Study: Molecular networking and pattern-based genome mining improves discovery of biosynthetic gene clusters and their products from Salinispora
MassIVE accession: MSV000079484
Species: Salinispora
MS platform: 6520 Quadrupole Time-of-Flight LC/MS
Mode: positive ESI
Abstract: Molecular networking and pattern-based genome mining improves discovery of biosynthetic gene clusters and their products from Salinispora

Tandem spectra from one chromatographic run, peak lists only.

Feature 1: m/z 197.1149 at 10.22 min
103.049 [22%], 107.063 [27%], 117.934 [100%], 118.031 [4%], 118.131 [5%], 137.031 [9%], 137.964 [48%], 138.014 [20%], 140.050 [55%], 156.083 [4%], 165.094 [35%], 178.912 [4%], 183.195 [12%]

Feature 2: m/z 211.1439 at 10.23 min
106.000 [20%], 114.086 [28%], 118.031 [19%], 121.106 [21%], 125.073 [30%], 126.026 [19%], 129.075 [100%], 141.068 [24%], 150.131 [35%], 153.063 [43%], 154.069 [77%], 160.107 [38%], 163.021 [25%], 166.050 [29%], 167.062 [22%], 194.123 [27%], 195.123 [60%], 211.147 [74%]

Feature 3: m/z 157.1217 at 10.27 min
112.971 [50%], 121.834 [13%], 128.044 [72%], 130.065 [30%], 133.068 [100%], 133.103 [14%], 133.150 [11%]

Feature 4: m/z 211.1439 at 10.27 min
101.958 [35%], 115.056 [85%], 115.106 [9%], 127.971 [50%], 135.118 [100%], 138.127 [80%], 139.125 [31%], 146.181 [8%], 147.962 [28%], 153.079 [11%], 154.075 [41%], 165.029 [48%], 165.198 [9%], 167.054 [39%], 177.102 [25%], 181.093 [46%], 198.073 [12%], 211.147 [22%]

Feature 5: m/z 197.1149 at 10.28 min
107.049 [46%], 109.063 [100%], 109.093 [24%], 109.128 [5%], 114.044 [43%], 140.065 [66%], 167.862 [4%]

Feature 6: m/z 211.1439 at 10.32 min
101.956 [44%], 104.869 [13%], 105.072 [100%], 107.050 [88%], 112.998 [78%], 114.134 [12%], 126.939 [14%], 128.045 [36%], 133.103 [10%], 141.103 [66%], 163.042 [17%], 184.151 [65%], 194.958 [11%]

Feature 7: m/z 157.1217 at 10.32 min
100.927 [100%], 133.111 [16%], 138.881 [14%], 141.135 [16%]

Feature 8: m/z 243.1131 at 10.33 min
102.971 [15%], 104.059 [48%], 115.054 [73%], 120.077 [100%], 121.081 [16%], 132.077 [17%], 135.012 [28%], 137.072 [28%], 147.049 [19%], 153.066 [15%], 154.073 [36%], 158.071 [18%], 160.110 [16%], 168.086 [20%], 169.086 [17%], 170.095 [18%], 187.120 [29%], 188.122 [20%]

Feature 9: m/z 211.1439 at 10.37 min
109.103 [32%], 111.058 [13%], 114.091 [56%], 118.062 [5%], 120.083 [49%], 129.058 [55%], 129.097 [6%], 129.908 [5%], 166.023 [31%], 186.918 [5%], 211.145 [100%]

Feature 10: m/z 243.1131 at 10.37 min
101.031 [19%], 103.053 [80%], 115.057 [19%], 117.065 [15%], 117.965 [7%], 120.079 [63%], 121.091 [13%], 123.079 [17%], 124.067 [38%], 154.084 [15%], 160.112 [100%], 169.053 [7%], 170.095 [15%], 177.002 [17%], 187.120 [37%], 188.117 [5%], 213.099 [17%], 215.109 [4%]

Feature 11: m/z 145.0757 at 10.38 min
101.040 [48%], 101.082 [3%], 102.028 [63%], 102.071 [6%], 111.011 [42%], 117.051 [11%], 125.148 [2%], 128.048 [26%], 131.997 [3%], 145.078 [100%]

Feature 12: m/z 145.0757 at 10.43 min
101.037 [72%], 101.077 [3%], 105.910 [8%], 107.022 [23%], 115.053 [13%], 117.057 [21%], 118.062 [23%], 126.965 [3%], 128.049 [30%], 129.050 [100%], 129.115 [6%], 138.988 [3%], 145.072 [74%]

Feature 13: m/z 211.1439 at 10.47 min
104.050 [37%], 105.071 [55%], 107.048 [54%], 113.036 [52%], 114.088 [59%], 115.056 [100%], 116.907 [75%], 129.063 [94%], 139.077 [40%], 150.990 [29%], 152.066 [30%], 155.153 [54%], 166.122 [78%], 167.061 [43%], 170.084 [34%], 183.085 [26%], 184.140 [95%], 194.009 [55%]

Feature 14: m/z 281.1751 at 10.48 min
107.058 [19%], 109.065 [49%], 110.105 [73%], 111.037 [25%], 117.070 [40%], 122.068 [46%], 123.048 [27%], 125.056 [63%], 130.064 [81%], 137.098 [100%], 143.988 [19%], 145.081 [30%], 152.063 [21%], 160.088 [31%], 163.113 [67%], 169.095 [36%], 203.009 [51%], 247.106 [48%]

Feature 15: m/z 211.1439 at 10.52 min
105.068 [100%], 109.069 [8%], 111.019 [13%], 114.096 [33%], 127.083 [59%], 128.142 [7%], 130.927 [9%], 133.102 [53%], 133.963 [7%], 140.043 [60%], 154.070 [17%], 163.007 [33%], 185.135 [6%], 186.942 [6%], 211.141 [66%]

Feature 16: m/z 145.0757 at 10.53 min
101.042 [46%], 101.103 [3%], 102.042 [8%], 103.042 [2%], 106.003 [32%], 106.038 [4%], 106.099 [2%], 118.062 [21%], 120.073 [8%], 128.048 [100%], 128.123 [2%], 129.051 [43%], 145.075 [53%]

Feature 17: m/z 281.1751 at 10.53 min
103.052 [33%], 105.066 [100%], 105.109 [9%], 107.081 [71%], 109.070 [11%], 115.051 [22%], 120.048 [26%], 122.084 [17%], 130.065 [40%], 135.085 [11%], 135.112 [14%], 139.071 [11%], 141.067 [16%], 151.052 [17%], 153.059 [15%], 156.043 [42%], 163.078 [25%], 208.061 [17%]

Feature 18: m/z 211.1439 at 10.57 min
111.045 [25%], 114.091 [100%], 114.129 [6%], 116.100 [2%], 125.865 [3%], 127.080 [30%], 131.054 [14%], 131.926 [6%], 137.067 [8%], 154.072 [20%], 155.143 [5%], 156.889 [26%], 161.976 [2%], 171.051 [2%], 171.094 [19%], 171.120 [9%], 176.074 [17%], 205.828 [2%]

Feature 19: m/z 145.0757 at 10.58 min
101.048 [10%], 117.053 [62%], 118.063 [51%], 118.124 [6%], 121.834 [4%], 126.091 [5%], 128.046 [40%], 128.097 [3%], 128.146 [3%], 135.119 [4%], 145.072 [100%]

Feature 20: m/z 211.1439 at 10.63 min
106.992 [4%], 110.058 [100%], 110.108 [5%], 111.078 [31%], 124.846 [3%], 139.133 [27%], 155.067 [52%], 157.092 [19%], 157.120 [5%], 183.143 [11%], 198.118 [21%]

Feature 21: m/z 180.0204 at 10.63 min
100.017 [7%], 110.997 [100%], 111.033 [6%], 112.007 [5%], 113.001 [52%], 116.008 [5%], 116.048 [29%], 116.858 [10%], 116.999 [14%], 117.056 [94%], 118.063 [28%], 119.049 [12%], 122.998 [30%], 138.017 [9%], 144.044 [29%], 145.052 [27%], 162.010 [21%], 164.014 [5%]

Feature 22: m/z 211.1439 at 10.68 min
102.958 [20%], 108.962 [73%], 109.026 [11%], 125.054 [61%], 126.992 [16%], 139.059 [100%], 139.995 [9%], 140.046 [99%], 153.057 [80%], 153.097 [20%], 154.080 [83%], 166.044 [76%], 168.014 [98%], 177.076 [70%], 183.030 [39%], 183.087 [53%], 186.093 [36%], 211.143 [42%]

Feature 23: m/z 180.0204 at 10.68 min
110.998 [5%], 112.994 [8%], 117.058 [31%], 117.112 [3%], 119.015 [1%], 121.063 [9%], 123.068 [11%], 128.041 [18%], 130.062 [12%], 137.094 [10%], 140.005 [22%], 144.045 [28%], 144.147 [2%], 145.056 [9%], 148.107 [9%], 162.006 [20%], 171.813 [2%], 180.023 [100%]

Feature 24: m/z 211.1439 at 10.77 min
107.086 [20%], 109.064 [24%], 109.100 [31%], 127.049 [26%], 131.932 [15%], 131.962 [7%], 134.050 [14%], 138.121 [26%], 142.048 [16%], 144.050 [8%], 146.983 [100%], 147.052 [7%], 154.068 [24%], 171.926 [5%], 172.106 [5%], 181.106 [6%], 183.152 [10%], 195.228 [5%]

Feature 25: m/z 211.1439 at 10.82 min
107.082 [49%], 107.129 [6%], 110.063 [90%], 110.112 [15%], 111.067 [13%], 112.024 [69%], 121.098 [78%], 124.100 [18%], 126.073 [21%], 139.124 [18%], 141.048 [43%], 141.088 [7%], 146.989 [22%], 149.012 [100%], 183.151 [75%], 183.196 [11%], 184.112 [7%], 195.093 [34%]

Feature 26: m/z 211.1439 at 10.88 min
104.953 [29%], 110.062 [26%], 110.122 [8%], 114.048 [36%], 118.147 [8%], 138.957 [45%], 141.027 [100%], 160.929 [5%], 164.043 [57%], 207.091 [30%], 207.880 [7%], 211.142 [56%]

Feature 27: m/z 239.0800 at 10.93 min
103.055 [67%], 105.069 [100%], 105.118 [9%], 106.901 [9%], 110.949 [92%], 111.101 [27%], 115.871 [9%], 120.086 [17%], 123.092 [54%], 164.931 [9%], 165.076 [45%], 177.091 [9%], 193.096 [77%], 194.031 [14%], 203.123 [8%], 227.115 [11%], 235.079 [9%]

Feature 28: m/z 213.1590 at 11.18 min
104.086 [6%], 108.070 [51%], 114.047 [17%], 118.065 [82%], 121.034 [5%], 123.102 [18%], 130.063 [100%], 130.145 [6%], 130.970 [21%], 135.113 [43%], 139.079 [11%], 140.141 [64%], 143.120 [21%], 157.078 [35%], 158.822 [11%], 168.127 [15%], 169.026 [6%], 203.849 [8%]

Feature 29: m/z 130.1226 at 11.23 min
100.957 [100%], 101.003 [10%], 109.851 [11%], 122.961 [29%], 130.119 [72%]

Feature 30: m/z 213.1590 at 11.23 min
109.066 [45%], 110.100 [92%], 110.132 [10%], 121.101 [67%], 139.079 [100%], 140.143 [47%], 143.087 [42%], 155.085 [48%], 193.840 [5%], 197.115 [11%]

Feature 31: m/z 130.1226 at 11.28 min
100.475 [11%], 112.915 [13%], 116.665 [12%], 117.344 [11%], 126.209 [12%], 127.433 [12%], 130.125 [100%]

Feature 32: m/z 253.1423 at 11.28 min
105.071 [30%], 109.062 [21%], 119.958 [24%], 125.832 [5%], 137.032 [10%], 152.898 [4%], 164.060 [32%], 164.871 [38%], 169.072 [100%], 169.136 [19%], 174.098 [32%], 174.169 [10%], 176.113 [27%], 176.173 [5%], 177.007 [8%], 179.057 [14%], 203.823 [4%], 253.140 [28%]

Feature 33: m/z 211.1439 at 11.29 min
101.039 [79%], 103.050 [36%], 109.096 [63%], 114.038 [19%], 133.084 [54%], 143.904 [10%], 149.045 [14%], 151.045 [53%], 153.070 [100%], 153.118 [25%], 153.190 [9%], 155.154 [11%], 156.013 [47%], 156.037 [21%], 161.095 [69%], 162.801 [6%], 166.023 [34%], 167.142 [6%]

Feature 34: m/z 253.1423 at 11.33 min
114.116 [8%], 127.061 [100%], 129.068 [71%], 130.089 [9%], 134.917 [60%], 134.958 [15%], 145.888 [8%], 166.139 [8%], 167.970 [16%], 177.997 [38%], 181.975 [10%], 214.012 [27%], 244.092 [57%]

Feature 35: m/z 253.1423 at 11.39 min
110.891 [14%], 115.054 [73%], 115.152 [8%], 116.059 [21%], 119.035 [63%], 119.105 [6%], 120.041 [45%], 129.964 [100%], 130.024 [7%], 130.058 [32%], 130.086 [15%], 132.040 [29%], 138.134 [6%], 140.144 [37%], 152.072 [49%], 154.082 [23%], 163.012 [57%], 226.066 [11%]

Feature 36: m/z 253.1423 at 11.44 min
105.065 [44%], 115.913 [18%], 121.049 [66%], 125.069 [34%], 128.062 [61%], 133.094 [28%], 133.121 [9%], 136.092 [50%], 138.101 [24%], 141.974 [42%], 164.067 [25%], 164.894 [18%], 166.089 [100%], 166.949 [15%], 168.067 [41%], 200.991 [77%], 212.879 [26%], 245.137 [14%]

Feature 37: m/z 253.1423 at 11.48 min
105.033 [32%], 115.056 [38%], 120.069 [16%], 121.044 [36%], 137.025 [23%], 141.050 [100%], 149.023 [47%], 158.850 [6%], 166.075 [10%], 167.080 [25%], 167.126 [10%], 169.080 [46%], 175.875 [6%], 178.127 [9%], 180.866 [6%], 195.104 [19%], 218.075 [11%], 226.076 [15%]

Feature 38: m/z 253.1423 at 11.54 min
107.081 [42%], 112.039 [58%], 116.086 [7%], 128.058 [60%], 128.089 [20%], 136.945 [14%], 154.061 [84%], 154.153 [10%], 176.112 [7%], 181.087 [90%], 184.123 [58%], 189.105 [8%], 205.968 [8%], 207.194 [7%], 210.205 [9%], 235.987 [8%], 245.100 [100%], 245.157 [18%]

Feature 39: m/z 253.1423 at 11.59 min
109.038 [32%], 109.061 [8%], 112.957 [37%], 114.092 [68%], 121.102 [18%], 129.983 [12%], 130.007 [7%], 137.096 [39%], 141.051 [52%], 151.009 [11%], 153.084 [22%], 167.083 [100%], 170.095 [26%], 177.152 [56%], 181.089 [23%], 191.085 [15%], 204.113 [21%], 237.272 [8%]

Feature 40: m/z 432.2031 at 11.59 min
100.037 [67%], 112.032 [36%], 126.016 [51%], 136.039 [52%], 159.118 [54%], 165.070 [100%], 166.079 [44%], 178.047 [63%], 179.080 [37%], 181.098 [49%], 195.109 [45%], 196.095 [53%], 197.127 [55%], 208.083 [42%], 209.128 [41%], 213.128 [56%], 294.150 [41%], 340.160 [41%]

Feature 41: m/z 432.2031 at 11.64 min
100.041 [100%], 126.013 [40%], 129.069 [37%], 142.075 [40%], 152.066 [35%], 153.069 [63%], 157.097 [34%], 159.115 [43%], 160.039 [43%], 171.112 [31%], 178.047 [33%], 179.086 [36%], 180.089 [54%], 195.107 [39%], 213.131 [41%], 255.142 [51%], 268.127 [31%], 273.150 [34%]

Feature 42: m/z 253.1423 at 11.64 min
119.035 [15%], 121.028 [11%], 121.047 [6%], 121.111 [3%], 122.031 [15%], 137.026 [5%], 141.058 [6%], 141.087 [5%], 149.008 [14%], 166.867 [3%], 167.073 [100%], 167.159 [3%], 177.068 [4%], 178.997 [13%], 179.043 [4%], 183.088 [28%], 183.118 [12%], 235.126 [24%]

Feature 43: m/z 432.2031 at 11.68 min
100.038 [100%], 117.068 [60%], 126.021 [46%], 128.064 [98%], 144.088 [43%], 156.090 [41%], 157.099 [70%], 159.115 [52%], 165.069 [70%], 178.047 [57%], 180.088 [60%], 181.062 [40%], 183.078 [40%], 197.095 [73%], 213.127 [53%], 226.104 [45%], 237.127 [49%], 273.140 [33%]

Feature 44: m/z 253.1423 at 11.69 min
105.054 [24%], 109.064 [95%], 110.106 [14%], 122.882 [16%], 139.007 [93%], 142.077 [100%], 142.115 [13%], 151.073 [30%], 152.055 [42%], 156.991 [36%], 173.099 [43%], 177.035 [15%], 177.981 [12%], 181.048 [66%], 194.107 [98%], 199.997 [11%], 219.161 [46%], 225.139 [12%]

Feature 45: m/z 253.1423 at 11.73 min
100.990 [8%], 105.066 [31%], 111.976 [14%], 121.008 [14%], 121.102 [21%], 135.112 [14%], 135.936 [7%], 141.076 [29%], 142.892 [9%], 152.070 [100%], 163.113 [32%], 167.068 [9%], 177.089 [18%], 181.033 [42%], 181.108 [57%], 235.130 [24%], 237.017 [10%], 243.065 [7%]

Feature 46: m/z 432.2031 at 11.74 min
100.038 [64%], 112.039 [57%], 123.079 [64%], 126.017 [82%], 126.057 [45%], 157.096 [76%], 159.115 [54%], 160.086 [38%], 161.057 [39%], 164.984 [54%], 167.085 [39%], 185.093 [100%], 192.082 [55%], 207.076 [45%], 212.118 [38%], 253.134 [60%], 255.135 [81%], 372.183 [40%]

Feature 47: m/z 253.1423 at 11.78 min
105.071 [30%], 120.002 [90%], 121.066 [34%], 123.080 [20%], 126.944 [29%], 127.005 [45%], 137.055 [69%], 138.976 [65%], 152.065 [100%], 152.114 [10%], 163.111 [18%], 202.078 [18%], 214.223 [11%], 218.211 [12%], 226.809 [11%], 235.121 [66%], 236.166 [26%], 247.150 [13%]

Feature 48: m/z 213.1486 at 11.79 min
103.052 [20%], 105.069 [19%], 109.064 [100%], 110.063 [4%], 111.009 [8%], 113.031 [41%], 113.129 [7%], 115.049 [8%], 118.063 [38%], 121.108 [11%], 123.078 [61%], 123.140 [4%], 131.165 [13%], 131.938 [5%], 133.110 [5%], 140.959 [13%], 180.821 [4%], 204.212 [3%]

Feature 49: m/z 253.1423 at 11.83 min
102.087 [100%], 105.086 [18%], 110.972 [46%], 115.052 [20%], 118.063 [22%], 119.038 [9%], 121.066 [11%], 123.077 [29%], 131.086 [42%], 145.106 [43%], 146.953 [12%], 167.101 [56%], 168.068 [40%], 172.087 [23%], 193.148 [35%], 233.026 [9%], 235.131 [73%], 253.144 [71%]

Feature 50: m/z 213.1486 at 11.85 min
107.026 [15%], 107.047 [6%], 107.088 [17%], 109.064 [100%], 115.047 [3%], 121.098 [38%], 121.123 [7%], 123.079 [6%], 128.063 [35%], 129.052 [13%], 141.067 [4%], 150.984 [18%], 157.914 [5%], 171.003 [25%], 186.824 [3%], 187.880 [3%], 206.258 [4%], 207.774 [3%]

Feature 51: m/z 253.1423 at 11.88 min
109.066 [36%], 110.952 [69%], 115.060 [24%], 120.015 [54%], 128.060 [28%], 133.001 [44%], 142.076 [100%], 147.120 [16%], 152.062 [43%], 153.066 [39%], 155.085 [61%], 166.065 [13%], 167.088 [64%], 172.071 [23%], 180.081 [36%], 181.077 [83%], 217.040 [13%], 235.126 [63%]

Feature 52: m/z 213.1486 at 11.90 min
105.068 [34%], 105.091 [8%], 109.061 [100%], 109.875 [6%], 111.080 [22%], 112.926 [5%], 116.005 [26%], 119.081 [24%], 141.087 [15%], 149.090 [18%], 159.010 [4%], 183.025 [24%], 183.097 [4%], 187.028 [5%]

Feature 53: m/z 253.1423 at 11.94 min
103.056 [24%], 104.057 [31%], 107.084 [93%], 115.058 [13%], 133.069 [25%], 141.066 [67%], 151.057 [61%], 157.829 [12%], 165.078 [36%], 167.066 [68%], 167.128 [12%], 168.988 [100%], 186.985 [39%], 213.137 [12%], 224.094 [13%], 235.127 [14%], 236.122 [78%], 236.193 [16%]

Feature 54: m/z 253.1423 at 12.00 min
105.945 [5%], 109.095 [48%], 115.051 [50%], 126.937 [11%], 136.986 [21%], 137.027 [19%], 137.048 [6%], 153.022 [14%], 162.955 [6%], 167.081 [58%], 175.045 [46%], 175.115 [49%], 175.166 [5%], 181.105 [39%], 181.145 [5%], 211.083 [26%], 218.126 [5%], 235.132 [100%]

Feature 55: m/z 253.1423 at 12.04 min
105.075 [28%], 111.049 [8%], 117.049 [32%], 120.965 [43%], 121.059 [68%], 121.089 [11%], 128.066 [25%], 144.045 [90%], 145.100 [28%], 153.061 [97%], 153.100 [16%], 163.077 [22%], 163.147 [27%], 164.118 [100%], 167.062 [59%], 180.812 [25%], 200.029 [35%], 247.041 [11%]

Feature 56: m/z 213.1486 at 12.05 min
103.052 [11%], 105.070 [43%], 108.096 [29%], 109.066 [100%], 115.056 [88%], 115.988 [6%], 117.071 [42%], 119.930 [6%], 123.080 [26%], 124.972 [34%], 131.040 [17%], 138.033 [12%], 141.087 [8%], 146.088 [19%], 154.063 [25%], 154.139 [8%], 186.166 [36%], 193.990 [21%]

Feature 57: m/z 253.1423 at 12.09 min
105.065 [27%], 108.077 [17%], 108.110 [5%], 110.975 [20%], 117.022 [16%], 131.066 [4%], 134.170 [4%], 149.053 [38%], 156.010 [15%], 168.068 [19%], 175.185 [4%], 183.083 [30%], 191.958 [25%], 194.826 [4%], 195.136 [19%], 228.007 [15%], 235.132 [100%], 253.142 [94%]

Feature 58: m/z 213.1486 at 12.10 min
105.058 [4%], 106.081 [5%], 107.087 [9%], 109.065 [100%], 109.118 [3%], 110.064 [3%], 116.048 [6%], 119.087 [17%], 119.111 [3%], 123.083 [3%], 124.013 [3%], 137.870 [2%], 139.008 [7%], 156.016 [4%], 166.852 [1%], 174.050 [6%], 202.050 [24%], 208.921 [2%]

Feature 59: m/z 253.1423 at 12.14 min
112.107 [92%], 124.010 [100%], 143.968 [8%], 144.044 [41%], 144.975 [16%], 149.099 [74%], 151.065 [29%], 152.095 [28%], 155.027 [8%], 167.063 [88%], 167.113 [12%], 181.073 [36%], 181.153 [15%], 199.104 [47%], 199.139 [13%], 203.981 [8%], 212.118 [82%], 253.144 [80%]

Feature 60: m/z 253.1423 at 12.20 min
107.057 [28%], 116.049 [26%], 125.965 [34%], 137.918 [13%], 139.010 [50%], 143.078 [31%], 145.095 [76%], 149.057 [100%], 153.026 [19%], 156.018 [46%], 167.077 [40%], 171.984 [22%], 182.082 [54%], 195.141 [23%], 210.125 [63%], 233.076 [25%], 235.137 [85%], 235.211 [30%]

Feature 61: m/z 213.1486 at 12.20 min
105.068 [19%], 106.076 [6%], 108.965 [8%], 109.064 [100%], 109.852 [4%], 109.887 [2%], 110.075 [10%], 111.070 [13%], 113.091 [9%], 120.093 [5%], 123.072 [5%], 127.073 [15%], 131.865 [1%], 141.098 [3%], 160.102 [4%], 170.094 [6%], 174.092 [2%], 174.984 [8%]

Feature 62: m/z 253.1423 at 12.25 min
123.094 [28%], 123.147 [8%], 125.098 [94%], 126.847 [7%], 139.102 [38%], 143.160 [8%], 146.029 [20%], 181.078 [46%], 197.188 [11%], 212.092 [24%], 217.030 [21%], 217.115 [22%], 223.793 [8%], 226.065 [100%], 249.855 [7%], 253.143 [63%]

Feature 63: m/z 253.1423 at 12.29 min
100.041 [18%], 105.070 [18%], 106.925 [7%], 111.141 [6%], 131.892 [6%], 138.997 [10%], 139.110 [47%], 156.897 [9%], 167.060 [26%], 169.819 [8%], 181.087 [53%], 187.164 [6%], 205.116 [12%], 219.152 [35%], 225.070 [7%], 235.134 [100%]

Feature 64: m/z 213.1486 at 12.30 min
103.052 [3%], 103.084 [2%], 105.070 [16%], 109.063 [100%], 109.140 [2%], 110.069 [4%], 110.152 [3%], 115.881 [1%], 123.081 [7%], 124.063 [6%], 133.078 [10%], 139.110 [16%], 158.169 [1%], 208.247 [1%]

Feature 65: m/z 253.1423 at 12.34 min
109.100 [33%], 111.050 [54%], 129.069 [28%], 132.903 [100%], 149.130 [66%], 166.112 [36%], 167.069 [61%], 182.108 [28%], 185.786 [19%], 235.119 [89%], 236.138 [36%]

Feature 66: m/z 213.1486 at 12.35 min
101.056 [7%], 103.050 [44%], 103.119 [3%], 104.846 [3%], 105.063 [7%], 107.074 [14%], 109.064 [100%], 110.071 [17%], 111.008 [9%], 111.037 [3%], 123.076 [46%], 127.830 [3%], 131.015 [30%], 137.134 [2%], 162.985 [5%], 199.207 [2%]

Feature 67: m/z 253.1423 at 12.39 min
105.070 [100%], 109.063 [55%], 110.976 [65%], 111.048 [23%], 119.078 [24%], 150.083 [11%], 160.075 [22%], 165.855 [25%], 167.039 [24%], 167.069 [13%], 169.068 [73%], 189.119 [12%], 217.100 [10%], 217.865 [10%], 234.206 [25%], 235.127 [45%], 236.136 [59%], 239.060 [20%]

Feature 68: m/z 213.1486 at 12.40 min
103.055 [6%], 105.064 [14%], 105.096 [2%], 107.089 [5%], 109.065 [100%], 109.869 [2%], 110.077 [20%], 111.040 [11%], 111.080 [2%], 112.092 [10%], 114.045 [17%], 123.076 [25%], 140.054 [23%], 164.097 [2%], 176.808 [2%], 196.017 [2%], 199.089 [12%]

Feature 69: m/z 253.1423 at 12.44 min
103.055 [66%], 112.126 [12%], 116.062 [68%], 121.092 [64%], 123.114 [14%], 128.086 [87%], 130.078 [26%], 137.092 [56%], 149.061 [17%], 153.889 [15%], 167.059 [32%], 172.100 [27%], 193.150 [30%], 198.849 [12%], 198.995 [44%], 235.128 [21%], 235.185 [16%], 239.094 [100%]

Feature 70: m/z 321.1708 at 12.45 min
105.070 [100%], 107.085 [37%], 109.065 [31%], 115.053 [40%], 116.061 [15%], 117.069 [23%], 119.084 [32%], 121.079 [15%], 128.062 [42%], 129.068 [27%], 131.085 [21%], 134.100 [17%], 135.094 [17%], 141.069 [28%], 142.075 [16%], 156.095 [17%], 157.102 [24%], 159.117 [20%]

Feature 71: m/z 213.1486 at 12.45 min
105.071 [6%], 109.064 [100%], 109.110 [3%], 110.070 [60%], 111.031 [2%], 119.086 [14%], 122.105 [19%], 122.142 [4%], 123.078 [20%], 123.110 [8%], 124.081 [12%], 128.061 [3%], 132.991 [2%], 135.122 [32%], 139.099 [7%], 139.920 [2%], 141.066 [6%], 197.105 [23%]

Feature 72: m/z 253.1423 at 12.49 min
105.066 [73%], 106.034 [18%], 128.059 [66%], 131.014 [78%], 163.068 [15%], 181.082 [71%], 190.080 [100%], 196.881 [13%], 197.067 [22%], 200.865 [13%], 207.849 [12%], 210.831 [13%], 219.890 [12%], 226.940 [16%], 235.138 [14%], 236.160 [81%], 236.258 [13%]

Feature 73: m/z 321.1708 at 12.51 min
105.069 [100%], 107.090 [4%], 108.049 [9%], 109.063 [15%], 111.078 [11%], 115.052 [9%], 117.069 [7%], 126.943 [9%], 128.059 [15%], 129.058 [16%], 130.070 [10%], 131.081 [8%], 133.098 [7%], 150.945 [6%], 163.111 [10%], 179.080 [5%], 183.045 [7%], 231.099 [8%]

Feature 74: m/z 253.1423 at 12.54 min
107.088 [25%], 115.052 [100%], 115.117 [4%], 119.054 [4%], 121.061 [20%], 122.070 [15%], 134.880 [4%], 137.118 [16%], 149.861 [9%], 155.924 [4%], 174.978 [9%], 181.082 [8%], 181.135 [4%], 193.013 [27%], 206.243 [15%], 235.131 [26%], 237.194 [6%]
